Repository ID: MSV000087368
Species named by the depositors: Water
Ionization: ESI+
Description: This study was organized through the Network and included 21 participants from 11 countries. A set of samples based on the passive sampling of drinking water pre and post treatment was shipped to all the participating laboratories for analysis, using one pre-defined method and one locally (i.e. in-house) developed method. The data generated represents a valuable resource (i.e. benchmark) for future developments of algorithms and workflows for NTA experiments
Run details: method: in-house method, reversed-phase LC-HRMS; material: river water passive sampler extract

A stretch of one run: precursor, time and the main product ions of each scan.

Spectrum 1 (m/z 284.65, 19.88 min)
M/Z:
93.0674,105.0664,107.0835,107.0864,109.0625,119.0838,121.0621,121.0992,123.0785,131.0840,133.0977,133.1009,135.0793,143.0836,145.0991,157.0973,157.1026,159.1150,161.0921,161.0974,169.0970,175.1101
Relative intensity:
52,78,68,59,69,100,53,67,54,62,68,57,52,69,81,82,61,58,60,54,62,53

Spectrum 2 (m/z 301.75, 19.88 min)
M/Z:
105.0679,107.0835,109.0639,119.0823,119.0869,121.0637,129.0682,131.0840,133.0977,143.0820,143.0853,143.0887,145.0991,157.0973,159.1150,169.1007,171.1130,173.0947,183.1136,187.1114,199.1101,299.1643
Relative intensity:
100,65,67,93,80,70,73,66,64,70,95,72,73,77,76,60,63,81,75,60,60,80

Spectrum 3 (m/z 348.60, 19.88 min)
M/Z:
105.0693,107.0820,109.0625,119.0838,121.0637,121.1007,123.0801,133.1009,135.0777,143.0820,145.0974,157.1008,159.1150,161.0921,171.1148,173.0947,187.1076,213.1262,227.1046,329.1757,341.1730,345.1755
Relative intensity:
64,85,66,91,62,73,57,69,100,57,59,73,59,77,70,74,63,57,68,62,64,64

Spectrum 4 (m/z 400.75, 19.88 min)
M/Z:
107.0835,109.0639,119.0823,121.1007,133.0993,135.0761,135.0793,151.0732,159.1168,161.0957,171.1130,175.1101,187.1095,373.1980,387.1717,387.1800,387.1883,387.2131,387.2380,389.2047,391.1876,391.2126
Relative intensity:
75,68,68,83,70,64,89,79,77,78,70,73,100,87,74,72,69,74,64,76,64,82

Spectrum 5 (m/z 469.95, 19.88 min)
M/Z:
165.0901,171.1130,437.2283,443.1989,443.2137,443.2285,445.2258,447.2484,449.1624,449.1743,449.2190,455.2227,455.2287,463.2252,466.2487,466.2578,466.2760,467.2344,467.2556,467.2739,467.2799,468.2819
Relative intensity:
6,21,6,6,6,6,12,8,6,6,7,6,6,7,6,24,100,6,9,31,27,6

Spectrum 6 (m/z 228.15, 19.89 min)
M/Z:
79.0525,91.0523,93.0674,105.0693,107.0834,115.0540,117.0686,119.0837,128.0605,129.0681,131.0840,133.0992,141.0688,142.0761,143.0819,143.0853,145.0991,155.0837,157.1008,165.0684,165.0720,211.0754
Relative intensity:
46,74,52,100,51,40,43,79,66,68,85,46,44,42,55,56,77,57,52,72,68,45

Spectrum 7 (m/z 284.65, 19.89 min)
M/Z:
105.0664,105.0693,107.0820,119.0837,119.0868,129.0649,131.0840,135.0793,143.0802,143.0853,145.0974,145.1008,157.0972,157.1008,159.0777,159.1114,169.0951,171.1147,175.0710,175.0748,183.1136,187.1113
Relative intensity:
92,85,56,100,54,56,90,56,56,72,73,65,74,70,61,55,56,66,66,89,60,79

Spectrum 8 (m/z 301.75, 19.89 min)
M/Z:
105.0678,107.0834,109.0991,109.1020,119.0822,119.0853,121.0991,131.0824,133.0992,135.0777,143.0853,145.0991,157.0990,157.1025,159.1167,171.1166,173.0946,195.1167,201.1297,213.1241,299.1180,299.1690
Relative intensity:
88,74,73,70,80,96,62,69,100,68,82,84,74,79,71,93,81,78,83,63,64,77

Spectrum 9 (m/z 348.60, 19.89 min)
M/Z:
105.0678,107.0849,119.0837,121.0976,123.0785,131.0856,133.0992,135.0777,135.0826,143.0853,145.0974,157.0990,159.1149,161.0938,169.0988,171.1166,173.0946,175.1082,187.1094,271.1462,329.1679,329.1730
Relative intensity:
89,85,100,69,70,58,87,70,65,62,77,87,70,79,66,83,77,87,62,57,70,59

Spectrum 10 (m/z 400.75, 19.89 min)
M/Z:
105.0693,107.0820,119.0837,123.0800,133.0976,135.0793,145.0991,149.0935,151.0714,151.0748,199.1100,373.1680,373.1924,373.1978,375.1803,382.3414,382.3497,385.1604,387.1826,387.2102,389.1963,391.1790
Relative intensity:
68,70,79,74,82,67,69,74,64,74,62,64,63,79,68,89,100,67,64,68,63,64

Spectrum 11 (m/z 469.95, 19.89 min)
M/Z:
165.0901,171.1147,435.1903,441.1972,441.2208,445.2108,445.2197,447.1918,447.2363,447.2511,447.2630,453.2119,455.2764,455.2854,455.2974,461.2329,465.2214,466.2727,466.2788,467.2676,467.2767,467.2828
Relative intensity:
25,20,11,12,11,11,11,15,13,11,11,12,14,12,18,12,11,100,78,21,30,20

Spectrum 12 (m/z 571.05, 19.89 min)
M/Z:
455.1866,473.1949,513.2226,531.2394,532.2397,533.2443
Relative intensity:
3,3,6,100,34,6

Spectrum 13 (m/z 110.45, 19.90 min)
M/Z:
51.0216,55.0532,55.0553,55.9338,56.9410,57.9337,58.0642,59.0719,59.9285,62.9278,65.0355,65.0378,67.0526,72.9369,77.0383,79.0512,79.0537,80.0479,81.9355,91.0510,91.0536,105.0678
Relative intensity:
12,11,10,100,19,33,95,33,13,23,11,17,13,38,29,14,17,9,81,21,22,12

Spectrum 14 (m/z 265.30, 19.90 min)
M/Z:
91.0523,105.0678,107.0820,107.0849,119.0837,129.0681,131.0824,133.0976,143.0836,145.0991,145.1024,155.0837,157.0990,159.1131,159.1167,165.0684,169.0988,173.0928,181.0978,211.0734,211.0774,254.0585
Relative intensity:
42,83,44,58,78,42,53,49,63,58,41,50,66,48,43,50,49,53,43,100,84,45

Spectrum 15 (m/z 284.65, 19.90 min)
M/Z:
81.0673,105.0678,107.0834,119.0807,119.0837,131.0856,135.0760,143.0819,143.0853,145.0974,155.0819,157.0990,159.1131,159.1167,169.0970,171.1147,173.0928,175.0710,175.0748,175.0785,213.1241,219.0634
Relative intensity:
59,99,77,100,96,93,60,89,74,70,67,94,70,73,74,70,94,94,92,74,62,61

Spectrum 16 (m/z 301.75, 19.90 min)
M/Z:
95.0840,105.0693,107.0849,109.0610,109.0991,119.0837,121.0605,131.0824,133.0992,143.0836,145.0991,147.0776,155.0854,157.0955,157.1008,159.1149,171.1166,183.1117,197.1319,209.1280,211.1080,299.1010
Relative intensity:
68,95,67,68,75,98,69,82,77,79,68,64,65,75,73,100,63,81,62,69,73,95

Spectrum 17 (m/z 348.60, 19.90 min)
M/Z:
105.0664,105.0693,107.0820,109.0639,119.0837,121.0991,123.0785,131.0856,135.0777,143.0819,145.0957,145.1008,147.0810,149.0935,151.0714,159.1114,159.1149,171.1147,173.0946,183.1136,201.1258,329.1679
Relative intensity:
76,81,72,71,100,79,75,71,85,64,80,86,71,70,65,75,79,65,64,67,66,65

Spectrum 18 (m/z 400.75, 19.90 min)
M/Z:
107.0849,119.0868,121.0991,123.0769,131.0824,133.0976,133.1008,135.0777,145.0974,147.1133,151.0748,159.1149,173.0946,187.1075,211.1101,377.1898,377.2116,382.3469,387.1771,387.1826,387.2157,399.1775
Relative intensity:
58,45,44,41,53,41,42,44,43,41,50,55,42,39,42,42,39,100,40,40,40,42

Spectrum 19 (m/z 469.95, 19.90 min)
M/Z:
165.0883,171.1147,171.1184,435.1932,439.2060,441.1883,443.2106,455.2465,455.2555,455.2614,455.2734,455.2824,455.2884,456.2865,456.2925,456.3015,466.2606,466.2727,466.2818,466.2879,467.2676,467.2737
Relative intensity:
100,32,24,29,27,29,28,24,24,29,44,71,76,26,24,26,49,75,51,25,30,28

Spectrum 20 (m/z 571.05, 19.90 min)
M/Z:
455.1836,473.1857,473.1949,513.2035,513.2194,513.2289,514.2536,521.2109,523.2257,529.2383,530.2174,531.2168,531.2394,532.2106,532.2397,532.2592,532.2657,533.2378,533.2443,533.2605,543.2433,547.2460
Relative intensity:
4,3,7,5,6,6,3,3,4,5,3,15,100,4,29,14,6,6,9,6,3,4

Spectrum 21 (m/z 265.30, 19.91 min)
M/Z:
91.0523,93.0687,105.0678,107.0834,119.0837,129.0681,131.0840,133.0992,141.0671,142.0744,143.0836,145.0991,155.0837,157.0990,159.1149,161.0938,169.0951,169.0988,171.1147,183.1116,211.0733,254.0540
Relative intensity:
69,51,100,63,99,70,60,67,50,58,79,91,69,76,61,53,48,78,65,52,87,96

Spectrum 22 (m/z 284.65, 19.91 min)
M/Z:
105.0678,105.0707,107.0834,109.0610,109.0639,119.0837,123.0785,131.0840,135.0760,135.0809,143.0819,145.0991,145.1041,157.0972,157.1025,159.1167,169.0988,171.1129,173.0946,175.0729,175.0766,219.0613
Relative intensity:
77,53,47,47,46,92,50,57,46,47,61,66,49,60,67,53,46,52,58,100,92,72

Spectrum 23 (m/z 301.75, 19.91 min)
M/Z:
105.0664,107.0849,109.0639,109.0991,119.0822,119.0853,129.0681,131.0823,133.0976,133.1008,137.0592,143.0819,145.0991,151.0731,157.0972,161.0938,169.1006,171.1147,171.1184,195.1147,213.1199,299.1690
Relative intensity:
90,75,77,90,77,100,62,76,80,81,71,90,93,63,72,72,72,65,77,70,65,65

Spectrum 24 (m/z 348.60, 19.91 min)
M/Z:
105.0664,107.0834,109.0610,119.0837,133.0992,135.0776,135.0809,145.0991,147.0776,147.1133,151.0714,157.0972,157.1007,159.0795,159.1185,161.0920,161.0956,171.1111,171.1147,173.0928,175.1082,183.1154
Relative intensity:
79,100,63,98,90,68,65,80,63,62,67,75,66,70,65,77,64,75,72,69,62,71

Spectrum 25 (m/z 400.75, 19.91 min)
M/Z:
107.0820,107.0849,109.0639,119.0837,135.0809,137.0920,145.0991,147.0793,149.0952,157.0990,159.0777,161.0938,171.1129,185.0908,375.1776,381.1729,382.3332,382.3387,382.3524,383.1956,387.1715,397.1632
Relative intensity:
42,52,40,38,43,37,39,40,44,41,37,45,42,37,41,37,48,100,77,38,37,45

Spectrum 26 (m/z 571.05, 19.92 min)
M/Z:
513.2067,513.2162,513.2225,513.2321,513.2448,515.2377,515.2441,519.2512,529.2254,531.2103,531.2361,531.2653,532.2365,532.2462,532.2526,532.2656,533.2280,533.2442,533.2507,533.2572,538.2386,555.2523
Relative intensity:
7,9,8,8,6,9,6,6,7,14,100,11,33,30,23,7,7,9,8,8,6,7

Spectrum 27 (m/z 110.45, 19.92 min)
M/Z:
51.0216,53.0377,55.0532,55.9338,56.9410,57.9337,58.0641,59.0719,59.9285,62.9266,62.9289,65.0377,67.0526,67.0549,71.9285,72.9357,77.0371,79.0512,80.0479,81.9367,91.0523,105.0678
Relative intensity:
15,10,12,89,21,34,100,41,13,16,18,14,14,10,11,42,33,16,9,93,23,10

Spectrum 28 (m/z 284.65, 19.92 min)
M/Z:
105.0678,107.0820,119.0837,129.0665,131.0840,133.0976,143.0819,145.0619,145.0974,145.1007,149.0952,155.0819,157.0955,157.1007,169.1006,171.1147,173.0909,175.0729,183.1135,187.1094,219.0613,219.0655
Relative intensity:
75,41,100,46,56,57,47,46,42,40,39,48,47,61,43,57,46,85,52,40,57,65

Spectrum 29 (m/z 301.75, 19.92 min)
M/Z:
105.0678,105.0707,107.0820,109.0610,109.0991,117.0685,119.0837,119.0868,121.0991,131.0840,133.0976,143.0852,145.0974,157.0972,157.1025,161.0938,169.0988,171.1147,175.0692,183.1116,183.1154,211.1100
Relative intensity:
87,72,71,68,92,61,97,62,68,72,96,93,89,100,60,61,69,63,63,64,60,57

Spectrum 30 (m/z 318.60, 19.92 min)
M/Z:
95.0826,105.0693,107.0820,109.0976,119.0837,121.0991,123.0816,131.0840,133.0992,135.0776,143.0836,145.0991,149.0935,157.0990,159.1149,161.0920,161.0956,169.0969,173.0946,197.1260,303.1524,303.1573
Relative intensity:
54,87,93,54,72,70,55,54,61,78,70,77,76,70,65,67,53,53,52,57,69,100

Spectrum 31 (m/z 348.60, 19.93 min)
M/Z:
105.0664,107.0849,109.0624,109.0654,119.0822,121.0976,135.0793,135.0825,143.0836,145.0991,147.0793,149.0952,157.0972,159.1131,161.0938,171.1129,173.0909,173.0965,175.1100,187.1094,199.1100,337.1782
Relative intensity:
74,81,79,70,100,82,67,65,72,75,72,87,71,65,73,65,65,63,64,72,76,63

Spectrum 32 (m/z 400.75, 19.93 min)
M/Z:
107.0834,109.0610,109.0639,119.0807,123.0769,123.0800,133.0992,135.0793,149.0935,157.0972,171.1129,175.1063,185.1290,187.1094,357.1716,375.1449,382.3332,382.3469,383.1736,385.1658,387.1770,397.1912
Relative intensity:
55,42,36,49,46,37,51,41,43,40,39,40,37,41,36,37,60,100,48,39,40,41

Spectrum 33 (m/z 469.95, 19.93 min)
M/Z:
165.0901,303.2037,303.2086,435.2108,439.2089,441.2296,441.2531,443.1957,443.2371,445.1959,447.2066,447.2392,455.2015,455.2285,455.2524,455.2614,455.2674,455.2854,456.2175,456.2924,457.2166,459.2391
Relative intensity:
100,19,26,12,15,17,13,13,13,13,12,13,14,17,14,16,36,97,12,28,12,14

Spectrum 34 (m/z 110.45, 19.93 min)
M/Z:
51.0206,53.0357,53.0377,55.0522,55.9328,56.9411,57.9327,58.0642,59.0720,59.9285,62.9289,65.0367,67.0526,67.0549,71.9261,72.9357,77.0371,79.0525,80.0480,81.9355,91.0537,105.0679
Relative intensity:
11,6,8,8,76,19,28,100,30,13,15,12,12,7,6,39,25,11,6,82,20,10

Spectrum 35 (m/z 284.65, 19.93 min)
M/Z:
105.0664,105.0708,107.0835,109.0640,117.0671,119.0807,119.0838,129.0666,131.0856,135.0777,143.0853,145.0991,145.1025,157.0973,159.1132,169.0989,171.1130,175.0748,199.1061,219.0573,219.0614,219.0656
Relative intensity:
64,65,53,50,50,72,65,50,55,48,70,65,67,65,50,48,54,100,49,47,58,57

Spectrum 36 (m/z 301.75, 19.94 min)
M/Z:
105.0679,109.0610,109.0654,109.1006,119.0823,129.0682,131.0840,133.0993,135.0777,143.0820,145.0991,147.0794,157.1008,159.1115,159.1168,161.0921,169.0989,171.1112,171.1167,173.0947,183.1156,297.1474
Relative intensity:
100,82,65,72,93,67,67,74,58,70,78,63,100,64,57,55,71,60,61,85,71,56

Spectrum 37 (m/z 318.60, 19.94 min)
M/Z:
105.0679,107.0820,119.0853,121.0637,131.0840,133.0977,143.0820,145.0941,145.0975,155.0838,157.0973,157.1008,159.1132,161.0939,169.1007,171.1148,173.0929,185.1310,195.1168,203.1058,303.1550,303.1623
Relative intensity:
100,66,87,59,76,67,70,61,69,60,84,84,95,89,61,73,82,73,59,65,72,64

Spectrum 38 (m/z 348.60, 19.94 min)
M/Z:
93.0688,105.0664,105.0693,107.0849,109.0610,119.0823,121.1023,131.0808,133.1009,145.0975,145.1008,157.0956,157.0991,157.1026,159.1132,169.0989,171.1148,173.0929,173.0966,199.1121,213.1262,253.1219
Relative intensity:
65,100,77,69,68,96,66,75,81,74,77,77,81,82,70,78,96,92,84,70,68,65

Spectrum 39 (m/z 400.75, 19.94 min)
M/Z:
107.0820,119.0807,119.0853,121.0637,123.0801,133.0977,135.0777,135.0810,145.0975,151.0749,157.1026,161.0921,171.1148,183.1118,373.1709,375.1751,375.1832,382.3444,382.3553,385.1964,387.2215,389.1937
Relative intensity:
61,55,56,50,46,47,45,52,66,45,50,63,49,45,56,49,45,100,55,49,46,51

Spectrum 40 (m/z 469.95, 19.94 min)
M/Z:
165.0883,303.2014,303.2063,435.2198,441.2298,443.1960,443.2079,445.1784,445.1844,445.2169,455.2497,455.2557,455.2617,455.2677,455.2767,455.2856,455.2946,456.2807,456.2897,456.2957,459.1972,467.2041
Relative intensity:
93,21,22,19,19,17,22,18,17,21,21,17,27,36,50,100,70,24,21,24,20,16

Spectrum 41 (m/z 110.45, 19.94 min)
M/Z:
51.0216,55.0533,55.9338,56.9411,57.9337,58.0642,59.0709,59.9296,62.9278,65.0378,67.0515,67.0537,71.9285,72.9369,77.0371,79.0512,79.0537,80.0505,81.9368,91.0537,105.0679,105.0708
Relative intensity:
13,10,83,16,32,100,31,12,20,15,8,8,7,41,28,13,11,6,84,29,9,11

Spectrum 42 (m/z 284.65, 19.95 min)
M/Z:
91.0537,95.0827,105.0664,105.0693,107.0835,109.0625,119.0823,119.0853,121.0621,131.0856,143.0820,145.0975,145.1008,157.0991,157.1026,159.0778,159.1168,171.1148,173.0947,175.0711,175.0748,219.0635
Relative intensity:
52,51,71,79,66,55,81,66,53,51,68,59,62,80,60,54,80,58,60,90,100,61

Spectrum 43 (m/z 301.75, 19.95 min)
M/Z:
105.0679,107.0835,109.0640,109.0977,119.0823,121.0621,131.0824,133.0993,135.0794,143.0836,145.0975,145.1008,157.0973,157.1008,159.1150,161.0939,169.0989,171.1112,171.1185,183.1156,195.1149,299.1595
Relative intensity:
81,82,59,61,100,63,69,68,66,61,61,76,67,68,67,63,76,66,63,65,77,59

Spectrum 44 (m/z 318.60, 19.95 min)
M/Z:
105.0664,107.0835,119.0823,119.0853,123.0817,131.0808,133.0993,143.0803,143.0836,145.0975,145.1008,155.0820,157.0956,157.1008,159.0778,161.0939,169.0970,171.1112,171.1148,173.0929,183.1156,197.1301
Relative intensity:
83,82,100,86,63,68,67,63,78,71,75,65,63,80,60,61,65,61,60,60,60,70

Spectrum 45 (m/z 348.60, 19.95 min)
M/Z:
105.0679,107.0835,109.0610,109.0640,119.0838,121.1007,123.0785,131.0840,133.0977,133.1009,135.0810,143.0836,145.0975,147.0794,149.0953,157.0991,159.1132,161.0939,171.1148,173.0947,197.1301,213.1242
Relative intensity:
70,85,56,53,100,56,56,57,60,57,60,56,68,53,64,67,57,61,56,70,58,58

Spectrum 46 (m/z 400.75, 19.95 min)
M/Z:
105.0679,107.0806,107.0820,109.0625,109.0992,119.0838,121.0606,121.0992,123.0801,135.0777,145.1008,149.0936,149.0987,157.0991,173.0929,187.1095,382.3416,385.1633,385.2019,387.1855,389.1881,391.1820
Relative intensity:
69,66,66,75,72,80,100,76,67,70,69,83,66,76,72,81,68,77,66,72,72,66

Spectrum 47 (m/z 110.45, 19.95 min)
M/Z:
51.0216,53.0377,55.0533,55.9339,56.9411,57.9338,58.0642,59.0720,59.9297,62.9267,65.0378,67.0515,67.0550,71.9274,72.9358,77.0372,79.0513,79.0538,80.0480,81.9368,91.0538,105.0680
Relative intensity:
15,5,9,100,20,38,98,31,11,18,14,9,8,7,44,31,11,11,7,75,22,7

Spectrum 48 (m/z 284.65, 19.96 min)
M/Z:
105.0651,105.0680,107.0850,117.0687,119.0824,119.0854,121.0962,131.0809,131.0841,133.0978,143.0804,143.0838,143.0871,145.0993,157.1010,159.1134,169.0990,171.1168,173.0930,173.1300,175.0750,233.1295
Relative intensity:
66,90,54,72,100,86,53,58,58,77,54,58,60,83,64,54,77,64,54,56,76,52

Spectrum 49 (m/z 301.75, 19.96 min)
M/Z:
105.0694,107.0821,107.0850,109.0611,119.0824,119.0854,131.0841,133.0978,133.1010,135.0778,143.0838,145.0993,149.0937,157.0974,159.0779,161.0940,169.0990,171.1150,173.0949,187.1116,209.0958,209.1303
Relative intensity:
79,75,69,62,68,93,100,77,62,91,79,76,61,75,59,61,88,67,63,66,60,65

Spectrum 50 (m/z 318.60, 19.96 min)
M/Z:
105.0680,105.0709,107.0836,119.0839,131.0841,133.0962,135.0778,143.0871,145.0993,157.0974,159.0779,159.1098,159.1134,161.0940,171.1150,207.1131,225.1289,239.1397,311.1590,313.1706,315.1563,315.1613
Relative intensity:
87,71,100,100,84,91,72,69,89,94,74,76,68,72,75,69,83,69,77,74,75,76

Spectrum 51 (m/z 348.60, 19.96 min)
M/Z:
93.0675,105.0694,107.0850,109.0640,119.0808,119.0839,121.0993,123.0786,133.0962,133.0994,135.0778,143.0854,145.0959,145.0993,157.0992,159.1169,161.0940,171.1131,173.0986,183.1100,243.1336,329.1709
Relative intensity:
67,74,73,62,78,87,66,65,61,72,90,78,61,83,100,59,61,71,87,59,59,62

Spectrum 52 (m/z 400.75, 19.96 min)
M/Z:
107.0850,119.0824,121.0622,121.0993,123.0786,133.0978,135.0762,147.0778,159.1151,173.0930,373.1902,375.1781,383.1824,385.1664,385.1747,387.1831,389.2023,391.1657,391.1740,393.2036,395.1798,397.1946
Relative intensity:
87,90,88,74,100,91,84,67,77,83,69,76,86,73,86,96,85,74,76,79,69,68

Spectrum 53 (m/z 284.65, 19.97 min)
M/Z:
91.0524,95.0828,105.0680,107.0850,109.0626,119.0824,119.0854,131.0841,143.0838,145.0638,145.0959,145.0993,155.0821,157.0992,157.1027,159.1151,169.0990,171.1150,173.0930,173.0986,183.1138,203.1059
Relative intensity:
57,50,100,54,51,96,69,68,55,51,62,59,49,84,65,69,48,56,62,53,52,48

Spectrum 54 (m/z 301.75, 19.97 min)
M/Z:
105.0680,107.0836,109.0978,109.1007,119.0824,119.0870,123.0818,131.0825,133.0994,135.0795,143.0821,143.0854,145.1010,157.0992,159.1134,169.1027,171.1131,173.0949,195.1131,213.1264,286.0604,297.1477
Relative intensity:
100,59,66,60,76,74,59,80,60,79,71,72,77,78,60,67,74,67,69,62,77,76

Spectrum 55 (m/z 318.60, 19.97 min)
M/Z:
95.0869,105.0665,105.0694,107.0865,119.0824,131.0809,133.0994,135.0778,143.0838,145.0993,157.0992,169.0990,171.1131,173.0930,181.0962,183.1157,207.1171,212.2031,253.1579,313.1780,313.1830,315.1538
Relative intensity:
64,73,83,66,97,68,100,64,81,70,79,73,69,66,64,61,95,65,63,68,67,74

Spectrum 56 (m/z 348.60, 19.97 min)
M/Z:
105.0680,105.0709,107.0821,119.0824,121.0622,121.1008,123.0786,131.0825,133.0994,135.0778,145.0993,145.1026,157.0974,157.1010,161.0958,171.1150,187.1096,195.1131,199.1083,329.1683,331.1632,338.2081
Relative intensity:
61,58,84,100,65,60,65,63,87,75,63,64,73,84,67,58,57,61,64,60,58,82

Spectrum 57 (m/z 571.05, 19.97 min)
M/Z:
513.2392,513.2455,513.2551,513.2615,515.2257,517.2257,517.2321,517.2800,519.2327,527.2321,527.2579,527.2740,531.2142,531.2272,531.2369,531.2531,532.2502,533.2482,533.2547,541.2597,543.2310,543.2473
Relative intensity:
47,41,37,37,39,42,37,36,44,37,38,48,48,100,93,49,35,39,37,38,40,39

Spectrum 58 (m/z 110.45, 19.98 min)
M/Z:
51.0216,53.0377,55.0533,55.9339,56.9400,57.9337,58.0642,59.0720,59.9296,62.9267,64.9258,65.0367,67.0526,71.9285,72.9369,77.0371,79.0525,80.0492,81.9368,91.0524,103.0515,105.0679
Relative intensity:
13,7,12,91,15,29,100,30,14,16,6,13,8,7,36,25,9,7,76,18,6,9

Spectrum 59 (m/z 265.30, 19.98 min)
M/Z:
91.0524,105.0679,107.0820,107.0849,109.0640,119.0823,129.0650,131.0824,133.0993,143.0836,145.0992,157.0991,159.0796,159.1132,159.1168,169.0989,171.1130,173.0929,183.1137,185.0947,254.0542,254.0587
Relative intensity:
40,100,41,47,43,88,51,64,57,82,59,70,48,57,42,55,60,40,54,47,88,78

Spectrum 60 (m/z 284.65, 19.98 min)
M/Z:
105.0665,107.0820,107.0849,109.0654,119.0807,119.0838,131.0824,131.0856,133.0961,133.0993,143.0820,145.0975,145.1008,147.0811,157.0973,157.1008,159.1150,161.0939,169.0989,171.1130,173.0910,183.1175
Relative intensity:
100,74,85,64,59,81,75,77,65,60,84,77,72,68,91,73,55,55,65,58,68,62

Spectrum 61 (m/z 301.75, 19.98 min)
M/Z:
105.0679,107.0820,107.0849,109.0610,119.0823,121.0637,131.0840,133.0993,143.0803,143.0836,145.0992,155.0803,157.0991,159.1132,163.0742,171.1112,171.1148,173.0910,197.1301,286.0554,286.0602,299.1595
Relative intensity:
67,59,67,48,67,55,53,58,49,65,68,48,86,54,66,52,68,49,54,97,100,50

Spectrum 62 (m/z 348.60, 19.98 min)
M/Z:
95.0854,105.0665,105.0693,107.0835,119.0838,121.0977,131.0824,133.0977,135.0794,135.0826,143.0836,145.0975,147.0777,157.0991,159.1132,159.1185,161.0939,169.1007,171.1148,173.0910,225.1224,338.2078
Relative intensity:
44,49,46,56,60,51,42,60,68,42,55,64,42,60,45,43,42,46,61,47,45,100

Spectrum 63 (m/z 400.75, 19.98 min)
M/Z:
105.0679,107.0849,109.0625,119.0838,121.0621,121.0977,123.0785,133.0993,135.0777,143.0836,145.0992,147.1151,149.0936,155.0838,157.0991,159.0760,159.1115,161.0939,163.0742,173.0910,175.1120,377.1682
Relative intensity:
80,98,71,99,65,62,83,90,100,61,77,60,75,61,67,75,98,59,65,80,73,71
